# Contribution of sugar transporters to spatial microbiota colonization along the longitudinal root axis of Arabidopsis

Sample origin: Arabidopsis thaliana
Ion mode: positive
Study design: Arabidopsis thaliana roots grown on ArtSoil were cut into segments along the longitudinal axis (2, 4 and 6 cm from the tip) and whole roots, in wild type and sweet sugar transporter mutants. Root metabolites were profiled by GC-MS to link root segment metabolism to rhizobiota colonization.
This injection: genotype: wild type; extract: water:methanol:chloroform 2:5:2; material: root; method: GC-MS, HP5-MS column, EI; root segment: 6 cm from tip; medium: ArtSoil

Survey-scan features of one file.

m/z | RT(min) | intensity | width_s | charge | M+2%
73.047 | 10.09 | 6.1e4 | 2 | 1 | -
281.049 | 10.77 | 1.1e6 | 2 | - | -
326.964 | 10.77 | 5.1e5 | 2 | 1 | 22
415.033 | 10.77 | 3.7e5 | 2 | 1 | 29
503.103 | 10.77 | 3.3e5 | 2 | 1 | 35
282.049 | 10.77 | 3.2e5 | 2 | - | -
341.015 | 10.77 | 2.1e5 | 2 | 1 | 22
283.047 | 10.77 | 1.9e5 | 2 | - | -
399.002 | 10.77 | 1.5e5 | 2 | 1 | 28
324.984 | 10.77 | 5.9e4 | 2 | - | -
284.047 | 10.77 | 3.9e4 | 2 | - | -
384.979 | 10.77 | 3.8e4 | 2 | 1 | 20
221.082 | 10.77 | 9.7e4 | 2 | 1 | 12
382.971 | 10.77 | 7.1e4 | 1 | 1 | -
73.047 | 10.80 | 7.6e5 | 3 | 1 | -
147.065 | 10.80 | 6.1e5 | 3 | 1 | -
233.100 | 10.80 | 1.8e5 | 2 | 1 | 9
245.063 | 10.80 | 1.3e5 | 2 | 1 | 11
189.111 | 10.80 | 1.1e5 | 2 | - | -
149.052 | 10.80 | 9.3e4 | 2 | - | -
307.120 | 10.80 | 7.8e4 | 2 | 1 | 14
191.091 | 10.80 | 7.6e4 | 2 | - | -
133.012 | 10.80 | 6.8e4 | 2 | - | -
175.059 | 10.80 | 6.3e4 | 2 | 1 | -
335.112 | 10.80 | 6.0e4 | 2 | 1 | 15
265.109 | 10.80 | 5.7e4 | 2 | 1 | 12
133.045 | 10.80 | 5.4e4 | 2 | - | -
190.091 | 10.80 | 5.1e4 | 2 | - | -
101.041 | 10.80 | 4.9e4 | 2 | 1 | -
263.128 | 10.80 | 4.7e4 | 2 | 1 | -
217.070 | 10.80 | 4.1e4 | 2 | 1 | 10
131.033 | 10.80 | 3.1e4 | 3 | 1 | -
174.111 | 10.89 | 6.4e4 | 2 | 1 | 8
73.046 | 10.90 | 6.3e4 | 3 | - | -
159.082 | 10.98 | 3.6e4 | 2 | 1 | 7
191.089 | 11.01 | 3.3e4 | 2 | 1 | 9
217.069 | 11.10 | 3.7e4 | 1 | - | -
218.100 | 11.12 | 3.6e4 | 1 | 1 | 10
100.057 | 11.12 | 3.5e4 | 1 | - | -
232.116 | 11.12 | 2.2e5 | 1 | 1 | 9
73.047 | 11.13 | 4.4e5 | 2 | 1 | -
147.065 | 11.13 | 1.7e5 | 2 | 1 | -
156.083 | 11.14 | 7.7e5 | 2 | 1 | 4
258.095 | 11.14 | 9.2e4 | 2 | 1 | 9
230.100 | 11.14 | 7.7e4 | 2 | 1 | -
84.043 | 11.16 | 1.0e5 | 2 | 1 | -
174.094 | 11.16 | 5.6e4 | 1 | 1 | -
100.055 | 11.20 | 3.0e4 | 2 | - | -
174.110 | 11.20 | 5.8e5 | 2 | 1 | 7
73.046 | 11.20 | 2.4e5 | 2 | 1 | -
304.152 | 11.20 | 2.3e5 | 2 | 1 | 13
147.063 | 11.20 | 2.1e5 | 2 | 1 | -
86.040 | 11.20 | 5.6e4 | 2 | 1 | 5
216.083 | 11.20 | 4.4e4 | 2 | 1 | 10
314.110 | 11.27 | 5.9e4 | 1 | 1 | 14
263.177 | 11.33 | 7.7e4 | 2 | 1 | 6
221.080 | 11.50 | 4.6e4 | 2 | 1 | 11
133.086 | 11.67 | 3.1e4 | 2 | 1 | -
148.110 | 11.67 | 2.8e5 | 2 | 1 | 1
174.092 | 11.67 | 1.2e5 | 2 | 1 | 4
73.046 | 11.81 | 8.2e4 | 3 | - | -
159.092 | 11.81 | 3.4e4 | 2 | - | -
246.133 | 12.06 | 2.8e5 | 1 | 1 | 9
73.047 | 12.06 | 1.4e5 | 2 | - | -
128.088 | 12.06 | 7.3e4 | 1 | - | -
156.083 | 12.06 | 5.5e4 | 2 | 1 | -
84.044 | 12.06 | 5.3e4 | 2 | 1 | 3
230.101 | 12.06 | 4.3e4 | 2 | 1 | 10
96.080 | 12.15 | 3.8e4 | 2 | - | -
174.111 | 12.22 | 3.0e4 | 2 | 1 | 8
355.066 | 12.38 | 1.4e6 | 2 | 1 | 24
73.046 | 12.38 | 6.2e5 | 2 | 1 | -
400.980 | 12.38 | 3.9e5 | 2 | 1 | 28
221.082 | 12.38 | 3.6e5 | 2 | 1 | 12
281.047 | 12.38 | 3.4e5 | 2 | 1 | 16
147.064 | 12.38 | 3.3e5 | 2 | 1 | -
266.996 | 12.38 | 1.4e5 | 2 | 1 | 20
415.030 | 12.38 | 1.3e5 | 2 | 1 | 28
326.962 | 12.38 | 1.2e5 | 2 | 1 | 23
384.951 | 12.38 | 6.7e4 | 2 | 1 | 29
207.031 | 12.38 | 4.1e4 | 2 | 1 | 14
149.053 | 12.38 | 4.0e4 | 2 | - | -
339.033 | 12.38 | 3.3e4 | 2 | 1 | -
398.999 | 12.38 | 3.2e4 | 2 | 1 | -
73.046 | 12.54 | 7.2e4 | 3 | - | -
156.082 | 12.75 | 3.2e4 | 3 | - | -
73.046 | 12.91 | 4.0e5 | 2 | 1 | -
217.104 | 12.91 | 3.1e5 | 1 | 1 | 8
204.096 | 12.91 | 2.7e5 | 1 | 1 | 8
333.167 | 12.91 | 9.5e4 | 1 | 1 | 14
189.073 | 12.91 | 8.3e4 | 1 | 1 | -
191.087 | 12.91 | 5.3e4 | 1 | 1 | 9
129.069 | 12.91 | 3.2e4 | 1 | - | -
186.075 | 13.13 | 7.1e5 | 2 | 1 | 1
155.057 | 13.13 | 7.0e5 | 2 | 1 | 5
128.047 | 13.13 | 5.7e5 | 2 | - | -
171.052 | 13.13 | 2.6e5 | 2 | 1 | 1
146.057 | 13.13 | 2.5e5 | 2 | - | -
101.036 | 13.13 | 2.4e5 | 2 | - | -
77.036 | 13.13 | 9.8e4 | 2 | - | -
127.039 | 13.13 | 9.5e4 | 2 | - | -
102.038 | 13.13 | 8.9e4 | 2 | - | -
89.037 | 13.13 | 6.9e4 | 2 | - | -
130.054 | 13.13 | 6.7e4 | 2 | - | -
154.049 | 13.13 | 6.3e4 | 2 | - | -
118.062 | 13.13 | 5.9e4 | 2 | - | -
116.047 | 13.13 | 5.6e4 | 2 | - | -
76.027 | 13.13 | 5.2e4 | 2 | - | -
91.052 | 13.13 | 4.9e4 | 2 | 1 | -
100.027 | 13.13 | 3.9e4 | 2 | - | -
74.013 | 13.13 | 3.9e4 | 2 | - | -
153.041 | 13.13 | 3.2e4 | 2 | - | -
217.103 | 13.13 | 3.5e5 | 2 | 1 | 9
73.045 | 13.13 | 3.4e5 | 2 | - | -
147.062 | 13.13 | 2.9e5 | 2 | 1 | -
319.150 | 13.13 | 1.4e5 | 2 | 1 | 14
129.059 | 13.13 | 1.2e5 | 2 | - | -
205.102 | 13.13 | 8.5e4 | 2 | - | -
103.053 | 13.13 | 6.7e4 | 2 | - | -
307.150 | 13.13 | 5.6e4 | 2 | 1 | 13
189.072 | 13.13 | 5.5e4 | 2 | 1 | -
204.095 | 13.13 | 5.0e4 | 2 | - | -
117.047 | 13.13 | 4.6e4 | 2 | - | -
149.051 | 13.13 | 3.4e4 | 2 | - | -
332.157 | 13.13 | 3.4e4 | 2 | - | -
74.045 | 13.13 | 3.3e4 | 2 | - | -
174.109 | 13.15 | 3.0e4 | 2 | - | -
221.079 | 13.19 | 3.2e4 | 1 | 1 | 12
171.074 | 13.38 | 7.3e4 | 2 | 1 | 9
243.094 | 13.38 | 6.1e4 | 2 | 1 | 13
292.130 | 13.39 | 4.5e4 | 2 | 1 | 14
217.099 | 13.39 | 4.2e4 | 2 | 1 | 11
333.133 | 13.39 | 3.6e4 | 2 | 1 | 15
156.083 | 13.43 | 4.0e4 | 2 | 1 | -
217.074 | 13.45 | 2.7e6 | 1 | 1 | 9
73.047 | 13.45 | 1.3e6 | 1 | 1 | -
147.065 | 13.45 | 6.7e5 | 1 | 1 | -
450.208 | 13.45 | 4.0e5 | 1 | 1 | 21
232.093 | 13.45 | 2.4e5 | 1 | 1 | 9
305.140 | 13.45 | 1.8e5 | 1 | 1 | 15
191.091 | 13.45 | 1.4e5 | 1 | 1 | 9
149.051 | 13.45 | 1.2e5 | 1 | - | -
257.101 | 13.45 | 1.1e5 | 1 | 1 | 10
133.013 | 13.45 | 8.4e4 | 1 | 1 | -
133.043 | 13.45 | 5.5e4 | 2 | 1 | -
169.066 | 13.45 | 5.4e4 | 1 | 1 | 10
131.034 | 13.45 | 4.8e4 | 1 | 1 | -
143.051 | 13.45 | 4.1e4 | 1 | - | -
129.069 | 13.45 | 4.0e4 | 1 | - | -
129.036 | 13.45 | 3.9e4 | 1 | - | -
245.102 | 13.45 | 3.2e4 | 1 | - | -
203.090 | 13.45 | 5.0e4 | 1 | - | -
429.086 | 13.77 | 1.2e6 | 2 | 1 | 31
73.047 | 13.77 | 7.7e5 | 2 | 1 | -
355.068 | 13.77 | 5.4e5 | 2 | 1 | 23
341.016 | 13.77 | 5.4e5 | 2 | 1 | 22
147.065 | 13.77 | 4.0e5 | 2 | 1 | -
221.083 | 13.77 | 3.8e5 | 2 | 1 | 11
281.049 | 13.77 | 2.1e5 | 2 | 1 | 17
400.982 | 13.77 | 1.9e5 | 2 | 1 | 25
207.031 | 13.77 | 1.6e5 | 2 | - | -
266.999 | 13.77 | 1.0e5 | 1 | - | -
458.969 | 13.77 | 9.0e4 | 2 | 1 | 34
475.000 | 13.77 | 8.5e4 | 2 | 1 | 34
324.986 | 13.77 | 7.7e4 | 1 | 1 | -
295.100 | 13.77 | 5.1e4 | 2 | 1 | 18
149.055 | 13.77 | 4.8e4 | 2 | - | -
326.971 | 13.77 | 4.3e4 | 2 | - | -
433.082 | 13.77 | 4.1e4 | 1 | 1 | 8
415.037 | 13.77 | 3.1e4 | 1 | 1 | 25
305.136 | 13.88 | 3.3e4 | 2 | 1 | 15
273.094 | 13.89 | 4.9e5 | 2 | 1 | 10
73.046 | 13.89 | 3.2e5 | 2 | 1 | -
147.064 | 13.89 | 3.1e5 | 2 | 1 | -
347.112 | 13.89 | 1.5e5 | 2 | 1 | 15
375.106 | 13.89 | 1.3e5 | 2 | 1 | 16
363.142 | 13.89 | 1.0e5 | 2 | 1 | 14
465.155 | 13.89 | 7.0e4 | 2 | 1 | 20
183.045 | 13.89 | 6.6e4 | 2 | 1 | -
211.039 | 13.89 | 6.5e4 | 2 | 1 | -
217.073 | 13.89 | 6.4e4 | 22 | 1 | 9
257.064 | 13.89 | 5.7e4 | 2 | 1 | 17
149.050 | 13.89 | 5.4e4 | 2 | - | -
217.082 | 13.99 | 4.3e4 | 2 | - | -
316.097 | 14.07 | 4.4e4 | 2 | 1 | 10
73.046 | 14.16 | 4.4e5 | 2 | 1 | -
173.060 | 14.16 | 2.9e5 | 2 | 1 | 4
157.029 | 14.16 | 1.8e5 | 2 | - | -
316.097 | 14.16 | 1.7e5 | 2 | 1 | 10
157.061 | 14.16 | 1.4e5 | 2 | - | -
129.037 | 14.16 | 8.4e4 | 2 | - | -
89.040 | 14.16 | 3.1e4 | 2 | 1 | -
245.097 | 14.23 | 1.6e5 | 2 | 1 | 10
221.076 | 14.27 | 3.3e4 | 2 | 1 | 12
228.099 | 14.31 | 3.1e4 | 2 | 1 | -
73.045 | 14.36 | 2.2e5 | 2 | 1 | -
217.095 | 14.36 | 1.1e5 | 2 | 1 | 10
361.155 | 14.36 | 7.1e4 | 1 | 1 | 16
110.017 | 14.36 | 6.6e4 | 1 | 1 | -
204.092 | 14.36 | 5.9e4 | 1 | 1 | 10
191.085 | 14.36 | 4.6e4 | 1 | 1 | 8
173.057 | 14.38 | 3.3e4 | 2 | 1 | -
217.099 | 14.41 | 8.4e4 | 2 | 1 | -
307.146 | 14.41 | 3.2e4 | 2 | 1 | 15
275.103 | 14.46 | 4.0e4 | 2 | 1 | -
205.100 | 14.46 | 3.7e4 | 2 | 1 | 10
292.124 | 14.46 | 3.3e4 | 2 | 1 | 15
73.045 | 14.46 | 2.2e5 | 3 | 1 | -
217.099 | 14.46 | 7.3e4 | 4 | 1 | 23
191.085 | 14.56 | 7.1e4 | 2 | 1 | 8
295.108 | 14.57 | 6.7e4 | 2 | 1 | 11
204.093 | 14.57 | 2.9e5 | 2 | - | -
133.057 | 14.58 | 8.2e4 | 1 | - | -
319.148 | 14.63 | 8.1e5 | 2 | 1 | 15
73.045 | 14.63 | 7.4e5 | 2 | 1 | -
147.061 | 14.63 | 5.5e5 | 2 | 1 | -
205.101 | 14.63 | 3.4e5 | 2 | 1 | 8
217.100 | 14.63 | 2.4e5 | 2 | 1 | 9
160.074 | 14.63 | 2.1e5 | 2 | 1 | 5
157.063 | 14.63 | 1.8e5 | 2 | 1 | 6
129.068 | 14.63 | 1.4e5 | 2 | - | -
117.033 | 14.63 | 9.2e4 | 2 | 1 | 6
149.049 | 14.63 | 7.5e4 | 2 | - | -
229.100 | 14.63 | 6.9e4 | 2 | 1 | 31
189.070 | 14.63 | 5.5e4 | 2 | 1 | -
103.054 | 14.63 | 4.6e4 | 2 | 1 | -
89.039 | 14.63 | 4.5e4 | 2 | 1 | -
204.093 | 14.71 | 5.2e4 | 2 | - | -
217.094 | 14.72 | 6.9e4 | 2 | - | -
110.018 | 14.72 | 3.0e4 | 2 | 1 | -
73.045 | 14.78 | 1.6e5 | 2 | 1 | -
319.147 | 14.78 | 1.2e5 | 2 | 1 | 14
205.100 | 14.78 | 5.2e4 | 2 | 1 | 9
217.098 | 14.78 | 3.6e4 | 2 | 1 | 10
204.093 | 14.88 | 1.1e5 | 2 | - | -
73.045 | 14.89 | 2.7e5 | 2 | 1 | -
147.062 | 14.89 | 2.1e5 | 2 | - | -
205.099 | 14.89 | 1.1e5 | 2 | - | -
117.033 | 14.89 | 3.7e4 | 2 | 1 | 7
148.063 | 14.89 | 3.2e4 | 2 | - | -
319.147 | 14.89 | 2.5e5 | 2 | 1 | 13
217.100 | 14.89 | 1.5e5 | 2 | 1 | 9
157.063 | 14.89 | 5.1e4 | 2 | 1 | 6
129.067 | 14.89 | 3.5e4 | 2 | - | -
73.045 | 14.98 | 6.7e5 | 3 | 1 | -
217.098 | 14.98 | 3.0e5 | 2 | - | -
191.085 | 14.98 | 1.8e5 | 2 | 1 | 7
204.092 | 14.98 | 1.4e5 | 2 | - | -
218.105 | 14.98 | 1.3e5 | 2 | - | -
129.067 | 14.98 | 1.1e5 | 2 | - | -
103.053 | 14.98 | 9.3e4 | 2 | 1 | 5
451.202 | 14.98 | 7.5e4 | 1 | 1 | 19
291.116 | 14.98 | 6.9e4 | 1 | 1 | 14
149.048 | 14.98 | 6.4e4 | 3 | - | -
435.171 | 14.98 | 6.3e4 | 1 | 1 | 20
243.109 | 14.98 | 6.0e4 | 2 | 1 | -
319.141 | 14.98 | 4.9e4 | 2 | 1 | 14
129.032 | 14.98 | 4.7e4 | 2 | - | -
205.095 | 14.98 | 3.8e4 | 1 | - | -
189.071 | 14.98 | 3.6e4 | 2 | - | -
219.101 | 14.98 | 3.6e4 | 2 | 1 | -
117.032 | 14.98 | 3.6e4 | 2 | 1 | 10
133.043 | 14.98 | 3.5e4 | 3 | - | -
92.989 | 14.98 | 3.2e4 | 2 | 1 | 35
281.042 | 15.01 | 8.6e5 | 1 | 1 | 17
503.090 | 15.01 | 4.8e5 | 1 | 1 | 36
147.061 | 15.01 | 4.2e5 | 3 | 1 | -
429.074 | 15.01 | 4.1e5 | 1 | 1 | 29
221.077 | 15.01 | 3.4e5 | 2 | 1 | 11
341.006 | 15.01 | 3.4e5 | 1 | 1 | 22
355.057 | 15.01 | 3.1e5 | 1 | 1 | 23
415.023 | 15.01 | 1.9e5 | 1 | 1 | 28
207.026 | 15.01 | 1.5e5 | 1 | 1 | 14
460.937 | 15.01 | 1.0e5 | 1 | 1 | 31
326.957 | 15.01 | 8.7e4 | 1 | - | -
266.992 | 15.01 | 6.9e4 | 1 | - | -
400.975 | 15.01 | 5.7e4 | 1 | 1 | 25
324.977 | 15.01 | 5.7e4 | 1 | 1 | -
474.986 | 15.01 | 5.1e4 | 1 | 1 | 33
398.992 | 15.01 | 5.1e4 | 1 | 1 | -
265.014 | 15.01 | 3.4e4 | 1 | 1 | -
532.971 | 15.01 | 3.1e4 | 1 | 1 | 43
295.092 | 15.01 | 4.8e4 | 1 | 1 | 19
458.956 | 15.01 | 3.7e4 | 1 | 1 | -
204.092 | 15.22 | 1.2e5 | 1 | 1 | 8
73.044 | 15.22 | 9.2e4 | 2 | - | -
191.084 | 15.22 | 7.6e4 | 2 | 1 | 9
217.098 | 15.22 | 3.3e4 | 2 | 1 | 12
204.092 | 15.39 | 3.3e4 | 2 | - | -
73.044 | 15.42 | 2.3e5 | 2 | 1 | -
292.123 | 15.42 | 1.6e5 | 2 | 1 | 14
147.060 | 15.42 | 1.6e5 | 3 | 1 | -
217.099 | 15.42 | 9.1e4 | 2 | 1 | 10
319.146 | 15.42 | 8.6e4 | 2 | 1 | 15
305.130 | 15.42 | 5.7e4 | 2 | 1 | 24
333.125 | 15.42 | 5.1e4 | 2 | 1 | 15
205.099 | 15.42 | 4.3e4 | 2 | 1 | 10
117.033 | 15.51 | 5.4e5 | 2 | 1 | 4
313.244 | 15.51 | 3.5e5 | 2 | 1 | 6
75.024 | 15.51 | 2.9e5 | 2 | - | -
73.044 | 15.51 | 2.9e5 | 2 | 1 | -
129.032 | 15.51 | 2.1e5 | 2 | 1 | -
131.045 | 15.51 | 5.0e4 | 2 | - | -
145.062 | 15.51 | 4.7e4 | 2 | 1 | -
132.054 | 15.51 | 3.5e4 | 2 | - | -
331.253 | 15.51 | 3.3e4 | 2 | 1 | 7
328.266 | 15.51 | 3.1e4 | 2 | 1 | 7
361.153 | 15.52 | 3.6e4 | 2 | 1 | 14
258.109 | 15.87 | 3.2e5 | 2 | 1 | 5
159.062 | 15.87 | 1.2e5 | 2 | 1 | -
243.086 | 15.87 | 9.8e4 | 2 | 1 | 5
129.053 | 15.87 | 3.4e4 | 2 | - | -
227.056 | 15.87 | 3.0e4 | 2 | 1 | -
73.044 | 15.87 | 1.9e5 | 2 | 1 | -
217.098 | 15.98 | 6.9e4 | 5 | - | -
361.154 | 15.99 | 5.8e4 | 2 | 1 | 16
305.131 | 16.12 | 3.2e5 | 2 | 1 | 13
217.099 | 16.12 | 2.6e5 | 2 | 1 | 8
318.138 | 16.12 | 1.8e5 | 2 | - | -
191.085 | 16.12 | 1.3e5 | 2 | 1 | 8
319.141 | 16.12 | 6.9e4 | 2 | - | -
265.100 | 16.12 | 5.9e4 | 2 | 1 | 13
432.184 | 16.12 | 4.7e4 | 2 | - | -
204.092 | 16.12 | 4.5e4 | 2 | - | -
433.188 | 16.12 | 3.8e4 | 2 | 1 | 17
320.139 | 16.12 | 3.0e4 | 2 | 1 | 6
73.045 | 16.14 | 5.4e5 | 2 | 1 | -
147.061 | 16.14 | 3.6e5 | 3 | 1 | -
460.936 | 16.14 | 5.5e4 | 1 | 1 | 32
223.074 | 16.14 | 4.7e4 | 1 | 1 | -
149.050 | 16.14 | 4.4e4 | 3 | - | -
265.015 | 16.14 | 3.2e4 | 1 | 1 | -
355.058 | 16.14 | 1.1e6 | 1 | 1 | 25
281.042 | 16.14 | 5.1e5 | 1 | 1 | 17
221.077 | 16.14 | 3.8e5 | 1 | - | -
429.074 | 16.14 | 1.9e5 | 1 | 1 | 28
341.006 | 16.14 | 1.7e5 | 1 | 1 | 22
207.026 | 16.14 | 1.4e5 | 1 | - | -
503.089 | 16.14 | 1.4e5 | 1 | 1 | 36
415.022 | 16.14 | 1.2e5 | 1 | 1 | 28
400.973 | 16.14 | 9.4e4 | 1 | 1 | 25
222.077 | 16.14 | 8.3e4 | 1 | - | -
266.992 | 16.14 | 7.3e4 | 1 | - | -
326.957 | 16.14 | 6.9e4 | 1 | 1 | 19
295.092 | 16.14 | 5.7e4 | 1 | 1 | 17
577.104 | 16.14 | 4.7e4 | 1 | 1 | 43
534.953 | 16.14 | 4.4e4 | 1 | 1 | 37
324.978 | 16.14 | 4.4e4 | 1 | 1 | -
398.991 | 16.14 | 3.6e4 | 1 | 1 | -
73.044 | 16.29 | 1.5e5 | 2 | 1 | -
361.155 | 16.29 | 1.2e5 | 2 | 1 | 14
217.098 | 16.29 | 4.1e4 | 2 | 1 | 10
319.146 | 16.31 | 3.2e4 | 2 | 1 | 14
79.045 | 16.74 | 3.4e4 | 1 | - | -
79.040 | 16.79 | 3.0e4 | 272 | - | -
333.127 | 16.84 | 4.7e4 | 2 | 1 | 15
357.158 | 16.86 | 4.9e4 | 2 | 1 | 11
117.033 | 16.93 | 2.9e5 | 2 | 1 | 4
341.275 | 16.93 | 1.8e5 | 2 | 1 | 7
75.024 | 16.93 | 1.6e5 | 2 | 1 | 5
73.044 | 16.93 | 1.3e5 | 2 | 1 | -
129.032 | 16.93 | 1.1e5 | 2 | 1 | -
299.061 | 16.97 | 4.6e4 | 2 | 1 | 14
342.137 | 16.97 | 4.0e4 | 2 | - | -
73.044 | 17.07 | 7.9e4 | 3 | 1 | -
333.125 | 17.07 | 5.0e4 | 2 | 1 | 16
429.075 | 17.17 | 8.8e5 | 2 | 1 | 30
355.058 | 17.17 | 7.2e5 | 2 | 1 | 23
73.045 | 17.17 | 5.0e5 | 2 | 1 | -
281.042 | 17.17 | 3.8e5 | 2 | 1 | 16
221.077 | 17.17 | 3.8e5 | 2 | 1 | 12
147.061 | 17.17 | 3.4e5 | 2 | 1 | -
341.006 | 17.17 | 2.3e5 | 2 | 1 | 21
207.026 | 17.17 | 1.5e5 | 2 | 1 | 14
400.972 | 17.17 | 9.5e4 | 2 | 1 | 26
295.092 | 17.17 | 8.8e4 | 2 | 1 | 18
415.023 | 17.17 | 7.1e4 | 2 | 1 | 28
266.992 | 17.17 | 7.1e4 | 2 | - | -
503.089 | 17.17 | 5.9e4 | 2 | 1 | 36
326.959 | 17.17 | 5.5e4 | 2 | - | -
324.978 | 17.17 | 4.6e4 | 2 | 1 | -
149.051 | 17.17 | 4.2e4 | 2 | - | -
534.953 | 17.17 | 3.0e4 | 2 | 1 | 42
265.016 | 17.17 | 3.0e4 | 2 | - | -
387.131 | 17.79 | 4.5e4 | 2 | 1 | 20
73.045 | 17.80 | 6.6e4 | 2 | 1 | -
299.062 | 17.80 | 3.5e4 | 2 | 1 | 12
429.076 | 18.12 | 5.9e5 | 2 | 1 | 29
281.043 | 18.12 | 5.5e5 | 2 | - | -
355.059 | 18.12 | 5.1e5 | 2 | 1 | 22
73.045 | 18.12 | 5.0e5 | 2 | 1 | -
221.078 | 18.12 | 3.9e5 | 2 | 1 | 12
147.061 | 18.12 | 3.5e5 | 2 | 1 | -
503.092 | 18.12 | 3.4e5 | 2 | 1 | 36
341.008 | 18.12 | 2.1e5 | 2 | 1 | 21
282.043 | 18.12 | 1.6e5 | 2 | - | -
207.027 | 18.12 | 1.5e5 | 2 | 1 | 14
283.040 | 18.12 | 9.4e4 | 2 | 1 | 7
295.093 | 18.12 | 9.4e4 | 2 | 1 | 18
415.024 | 18.12 | 8.6e4 | 2 | 1 | 29
